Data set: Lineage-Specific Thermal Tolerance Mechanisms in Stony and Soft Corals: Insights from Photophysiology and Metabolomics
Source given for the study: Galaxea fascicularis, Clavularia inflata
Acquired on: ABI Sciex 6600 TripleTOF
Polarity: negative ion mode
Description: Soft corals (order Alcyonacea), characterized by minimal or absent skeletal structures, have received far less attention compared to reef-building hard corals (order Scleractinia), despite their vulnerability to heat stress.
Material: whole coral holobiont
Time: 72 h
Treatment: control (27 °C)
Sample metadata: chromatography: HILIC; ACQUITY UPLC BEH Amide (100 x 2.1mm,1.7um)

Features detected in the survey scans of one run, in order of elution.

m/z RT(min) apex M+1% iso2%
633.215 2.00 2.9e6 - -
596.394 2.00 2.2e6 - -
572.417 2.00 1.9e6 - -
623.413 2.00 1.8e6 - -
124.999 2.00 1.6e6 - -
84.009 2.00 1.4e6 - -
453.352 2.00 9.2e5 - -
255.062 2.00 8.8e5 - -
409.344 2.01 6.2e6 35 -
95.014 2.01 6.1e6 - -
213.998 2.01 6.1e6 - -
79.957 2.01 4.6e6 - -
358.162 2.01 4.3e6 - -
540.283 2.01 3.3e6 - -
423.359 2.01 3.1e6 - -
223.076 2.01 2.3e6 - -
450.371 2.01 2.2e6 - -
309.058 2.01 2.1e6 - -
762.529 2.01 1.8e6 - -
81.035 2.01 1.4e6 - -
157.014 2.01 1.3e6 - -
816.548 2.01 1.3e6 - -
218.001 2.01 1.2e6 - -
348.190 2.01 1.0e6 - -
582.378 2.02 1.1e7 36 39
478.331 2.02 1.0e7 32 -
609.397 2.02 8.8e6 - -
79.030 2.02 8.3e6 - -
135.045 2.02 5.3e6 - -
570.402 2.02 3.5e6 35 -
782.535 2.02 2.7e6 - -
321.171 2.02 2.6e6 - -
202.072 2.02 2.2e6 - -
271.228 2.02 2.1e6 - -
694.406 2.02 1.8e6 - -
383.244 2.02 1.8e6 - -
522.273 2.02 1.5e6 - -
107.050 2.02 1.4e6 - -
471.075 2.02 1.3e6 - -
80.729 2.02 1.2e6 - -
86.001 2.02 8.7e5 - -
91.030 2.04 1.3e7 - -
589.408 2.04 4.2e6 33 -
431.167 2.04 2.5e6 - -
233.118 2.04 2.3e6 - -
271.207 2.04 1.8e6 - -
189.129 2.04 1.4e6 - -
198.041 2.04 9.5e5 - -
619.373 2.05 7.2e6 39 -
436.355 2.05 6.0e6 26 -
315.197 2.05 4.9e6 21 -
333.207 2.05 4.8e6 34 -
392.146 2.05 3.6e6 - -
544.386 2.05 2.9e6 - -
635.221 2.05 2.5e6 - -
342.167 2.05 1.6e6 - -
213.113 2.05 1.6e6 - -
94.005 2.05 1.3e6 - -
681.263 2.05 1.3e6 - -
422.276 2.05 1.2e6 - -
195.103 2.06 9.3e6 13 -
132.045 2.06 6.7e6 - -
100.999 2.06 3.9e6 - -
169.087 2.06 2.6e6 - -
269.212 2.06 1.8e6 - -
464.315 2.06 1.7e6 - -
162.056 2.06 1.5e6 - -
150.032 2.06 1.5e6 - -
929.525 2.06 1.4e6 - -
694.530 2.06 1.2e6 - -
232.009 2.06 1.2e6 - -
498.198 2.06 1.2e6 - -
216.981 2.06 1.1e6 - -
244.029 2.06 9.1e5 - -
200.986 2.07 9.4e6 8 -
230.997 2.07 6.2e6 - -
491.326 2.07 4.2e6 26 -
460.320 2.07 4.0e6 - -
698.521 2.07 2.6e6 - -
393.192 2.07 2.0e6 - -
265.148 2.07 1.5e6 - -
605.358 2.07 1.2e6 - -
110.940 2.07 1.2e6 - -
506.324 2.07 1.0e6 - -
285.074 2.07 9.4e5 - -
214.018 2.08 5.8e6 20 -
150.056 2.08 5.0e6 - -
79.957 2.08 3.9e6 - -
421.273 2.08 3.2e6 - -
248.582 2.08 2.5e6 - -
96.977 2.08 1.6e6 - -
80.965 2.08 1.3e6 - -
954.530 2.08 9.9e5 - -
137.995 2.08 9.4e5 - -
125.036 2.08 7.6e5 - -
518.370 2.09 1.3e7 32 -
165.056 2.09 2.0e6 - -
783.538 2.09 1.3e6 - -
1072.565 2.09 1.3e6 - -
812.582 2.09 1.1e6 - -
381.228 2.09 1.1e6 - -
276.205 2.09 9.8e5 - -
394.024 2.09 9.8e5 - -
666.498 2.10 1.3e6 - -
492.310 2.11 2.9e6 - -
157.087 2.11 2.5e6 - -
477.310 2.11 1.1e6 - -
355.191 2.11 9.9e5 - -
447.288 2.11 9.7e5 - -
202.036 2.11 8.0e5 - -
279.233 2.11 7.3e5 - -
236.984 2.11 7.0e5 - -
132.020 2.11 6.7e5 - -
157.062 2.12 1.1e7 8 -
409.043 2.12 2.8e6 - -
121.030 2.12 2.5e6 - -
231.016 2.12 2.4e6 - -
308.037 2.12 2.2e6 - -
183.041 2.12 2.1e6 - -
154.015 2.12 2.0e6 - -
241.073 2.12 1.6e6 - -
112.004 2.12 1.5e6 - -
167.021 2.12 1.1e6 - -
497.167 2.12 1.0e6 - -
145.015 2.12 9.2e5 - -
126.020 2.12 9.0e5 - -
72.009 2.12 7.5e5 - -
180.030 2.13 1.3e7 - -
226.072 2.13 1.2e7 - -
405.040 2.13 1.1e7 22 -
129.019 2.13 6.1e6 - -
127.051 2.13 2.4e6 - -
245.041 2.13 2.2e6 - -
523.256 2.13 1.8e6 - -
486.250 2.13 1.8e6 - -
953.528 2.13 1.3e6 - -
640.472 2.13 1.1e6 - -
363.180 2.13 1.1e6 - -
206.024 2.13 9.0e5 - -
168.014 2.13 9.0e5 - -
869.602 2.13 8.1e5 - -
195.025 2.13 7.9e5 - -
927.511 2.13 7.8e5 - -
930.530 2.13 7.7e5 - -
233.013 2.15 5.8e6 - -
260.024 2.15 1.9e6 - -
304.812 2.15 9.8e5 - -
275.999 2.15 9.4e5 - -
97.004 2.15 8.7e5 - -
210.041 2.15 8.1e5 - -
408.040 2.16 1.3e7 - -
367.126 2.16 1.8e6 - -
541.386 2.16 1.7e6 - -
515.362 2.16 1.3e6 - -
1017.527 2.16 8.4e5 - -
93.046 2.16 7.4e5 - -
151.051 2.17 2.7e6 - -
373.116 2.17 2.0e6 - -
525.271 2.17 1.3e6 - -
151.026 2.17 8.6e5 - -
377.120 2.17 8.3e5 - -
280.083 2.17 7.6e5 - -
814.606 2.18 3.1e6 46 -
620.430 2.18 1.7e6 - -
234.016 2.18 1.2e6 - -
167.071 2.18 8.4e5 - -
178.062 2.19 4.8e6 - -
188.398 2.19 2.2e6 - -
694.529 2.19 2.1e6 44 -
796.593 2.19 1.7e6 - -
208.048 2.19 1.5e6 - -
543.281 2.19 1.2e6 - -
147.030 2.19 9.5e5 - -
836.582 2.19 9.4e5 - -
527.371 2.19 8.0e5 - -
800.590 2.19 7.9e5 - -
246.992 2.19 7.2e5 - -
146.000 2.19 7.0e5 - -
997.556 2.20 5.0e6 60 -
294.120 2.20 1.8e6 - -
342.034 2.20 1.2e6 - -
501.347 2.20 1.1e6 - -
124.004 2.20 1.0e6 - -
138.056 2.20 8.2e5 - -
98.976 2.20 8.2e5 - -
559.473 2.20 7.3e5 - -
474.335 2.20 7.3e5 - -
175.051 2.20 7.2e5 - -
302.221 2.20 7.2e5 - -
136.999 2.20 6.7e5 - -
653.503 2.21 4.1e6 37 -
214.072 2.21 2.8e6 - -
513.355 2.21 1.4e6 - -
172.007 2.21 1.4e6 - -
173.036 2.21 1.3e6 - -
123.020 2.21 1.1e6 - -
260.078 2.21 1.1e6 - -
94.013 2.21 7.6e5 - -
487.331 2.22 1.2e7 28 -
460.320 2.22 5.8e6 31 -
279.066 2.22 5.6e6 - -
666.499 2.22 3.3e6 35 -
263.023 2.22 2.2e6 - -
214.997 2.22 2.0e6 - -
205.062 2.22 2.0e6 - -
541.266 2.22 1.8e6 - -
969.524 2.22 1.4e6 55 -
281.249 2.22 1.2e6 - -
558.365 2.22 1.1e6 - -
491.223 2.22 1.1e6 - -
799.532 2.22 1.0e6 - -
240.018 2.22 7.0e5 - -
1069.556 2.23 1.2e7 68 30
252.055 2.23 2.3e6 - -
124.004 2.23 1.3e6 - -
521.458 2.23 1.0e6 - -
406.126 2.23 8.7e5 - -
785.518 2.23 7.9e5 - -
887.624 2.23 7.6e5 - -
758.544 2.24 1.5e6 - -
842.594 2.24 1.2e6 - -
535.473 2.24 9.4e5 - -
524.477 2.24 8.5e5 - -
348.190 2.24 8.2e5 - -
446.304 2.24 7.4e5 - -
132.082 2.26 7.7e6 10 -
203.083 2.26 1.9e6 - -
297.066 2.26 1.2e6 - -
311.296 2.26 9.6e5 - -
359.100 2.26 8.4e5 - -
221.057 2.26 8.1e5 - -
172.958 2.26 8.1e5 - -
156.031 2.26 7.9e5 - -
238.073 2.26 7.8e5 - -
256.237 2.26 7.4e5 - -
856.603 2.26 7.3e5 - -
506.326 2.26 7.2e5 - -
191.046 2.26 7.1e5 - -
107.044 2.26 7.0e5 - -
72.993 2.27 2.2e6 - -
511.177 2.27 2.2e6 - -
537.489 2.27 2.0e6 42 -
164.002 2.27 1.4e6 - -
163.051 2.27 9.9e5 - -
80.034 2.27 7.3e5 - -
176.072 2.28 2.8e6 - -
523.474 2.28 2.5e6 - -
497.326 2.28 2.3e6 - -
551.505 2.28 7.7e5 - -
798.609 2.28 7.0e5 - -
89.015 2.29 8.3e6 - -
190.018 2.29 6.5e6 - -
862.539 2.29 2.9e6 - -
118.041 2.29 2.3e6 - -
379.082 2.29 1.0e6 - -
496.446 2.29 8.3e5 - -
224.093 2.29 7.4e5 - -
127.974 2.29 6.7e5 - -
936.576 2.30 3.7e6 62 -
509.458 2.30 3.1e6 33 -
919.561 2.30 2.9e6 55 -
85.006 2.30 2.9e6 - -
227.997 2.30 2.3e6 - -
380.110 2.30 1.7e6 - -
1043.540 2.30 1.5e6 77 -
796.559 2.30 1.4e6 - -
85.008 2.30 1.1e6 - -
179.071 2.30 9.2e5 - -
242.176 2.30 9.1e5 - -
268.083 2.30 9.1e5 - -
74.004 2.30 8.7e5 - -
493.191 2.30 8.0e5 - -
577.268 2.30 8.0e5 - -
495.310 2.30 8.0e5 - -
240.052 2.30 6.9e5 - -
330.083 2.31 1.9e6 - -
312.073 2.31 1.7e6 - -
507.442 2.31 1.2e6 - -
161.036 2.31 1.2e6 - -
527.371 2.31 1.1e6 - -
353.233 2.32 6.4e6 24 -
930.611 2.32 5.9e6 55 -
913.594 2.32 3.1e6 71 -
224.068 2.32 2.9e6 - -
508.412 2.32 1.6e6 - -
784.513 2.32 1.6e6 - -
637.288 2.32 1.2e6 - -
1017.525 2.32 1.1e6 - -
94.030 2.32 1.1e6 - -
197.058 2.32 7.3e5 - -
160.106 2.32 7.1e5 - -
93.009 2.33 1.3e7 - -
309.135 2.33 7.0e6 19 -
115.051 2.33 2.5e6 - -
103.030 2.33 1.2e6 - -
493.427 2.33 1.1e6 - -
96.057 2.33 9.3e5 - -
117.046 2.33 9.0e5 - -
72.009 2.33 8.5e5 - -
73.041 2.33 7.9e5 - -
710.524 2.34 7.9e6 41 -
284.125 2.34 5.1e6 - -
778.576 2.34 4.5e6 - -
257.114 2.34 2.7e6 - -
95.025 2.34 2.7e6 - -
830.583 2.34 2.5e6 47 46
478.295 2.34 1.9e6 - -
524.189 2.34 1.9e6 - -
821.619 2.34 1.9e6 - -
868.647 2.34 1.6e6 - -
978.718 2.34 1.2e6 - -
492.163 2.34 8.3e5 - -
238.065 2.34 7.6e5 - -
794.608 2.35 6.7e6 53 -
494.397 2.35 5.7e6 31 -
997.557 2.35 5.3e6 69 -
735.533 2.35 5.1e6 - -
857.601 2.35 4.7e6 - -
764.561 2.35 4.3e6 52 -
779.581 2.35 4.1e6 - -
669.498 2.35 3.2e6 - -
852.614 2.35 2.7e6 - -
467.386 2.35 2.7e6 28 -
856.602 2.35 2.6e6 - -
898.628 2.35 2.6e6 65 -
864.624 2.35 2.4e6 62 73
94.960 2.35 1.9e6 - -
835.600 2.35 1.9e6 - -
939.606 2.35 1.6e6 58 -
169.098 2.35 1.4e6 - -
86.733 2.35 1.4e6 - -
96.045 2.35 1.2e6 - -
936.631 2.35 1.1e6 - -
74.025 2.35 1.1e6 - -
136.023 2.35 1.1e6 - -
851.629 2.35 1.0e6 - -
144.057 2.35 1.0e6 - -
95.071 2.35 1.0e6 - -
462.336 2.35 1.0e6 - -
504.381 2.35 9.9e5 - -
146.036 2.35 8.8e5 - -
238.073 2.35 7.6e5 - -
766.576 2.37 1.2e7 46 15
823.597 2.37 9.8e6 46 17
510.173 2.37 7.8e6 - -
303.233 2.37 3.7e6 21 -
682.493 2.37 3.6e6 - -
238.012 2.37 2.8e6 - -
709.517 2.37 2.5e6 - -
748.529 2.37 2.2e6 50 -
114.020 2.37 2.0e6 - -
83.395 2.37 2.0e6 - -
880.617 2.37 2.0e6 52 -
132.057 2.37 1.1e6 - -
83.506 2.37 1.1e6 - -
826.598 2.38 1.3e7 48 10
87.020 2.38 1.0e7 - -
736.533 2.38 9.7e6 44 -
159.103 2.38 6.6e6 - -
120.009 2.38 5.0e6 - -
556.216 2.38 4.8e6 34 -
165.092 2.38 2.9e6 - -
669.445 2.38 2.3e6 - -
722.517 2.38 2.2e6 56 -
255.088 2.38 1.8e6 - -
721.518 2.38 1.3e6 - -
806.608 2.38 1.2e6 60 -
126.056 2.38 1.2e6 - -
707.503 2.38 1.2e6 - -
376.034 2.38 9.9e5 - -
850.610 2.38 8.1e5 - -
266.151 2.38 7.8e5 - -
119.062 2.38 7.3e5 - -
133.016 2.38 7.3e5 - -
809.583 2.39 8.5e6 51 -
842.596 2.39 7.9e6 32 25
784.574 2.39 6.2e6 63 -
82.030 2.39 4.6e6 - -
739.514 2.39 3.6e6 62 -
142.087 2.39 3.2e6 - -
478.365 2.39 2.8e6 - -
860.628 2.39 2.6e6 - -
497.167 2.39 1.8e6 - -
327.233 2.39 1.7e6 - -
437.339 2.39 1.5e6 - -
124.004 2.39 1.3e6 - -
792.593 2.39 1.3e6 66 -
834.565 2.39 1.3e6 - -
86.001 2.39 1.2e6 - -
621.389 2.39 1.1e6 - -
836.597 2.39 1.1e6 - -
451.355 2.39 1.1e6 - -
409.307 2.39 9.4e5 - -
855.586 2.39 8.3e5 - -
239.140 2.39 8.3e5 - -
788.518 2.39 8.1e5 - -
183.042 2.39 7.2e5 - -
886.618 2.40 3.1e6 - -
869.604 2.40 2.5e6 - -
243.099 2.40 2.4e6 - -
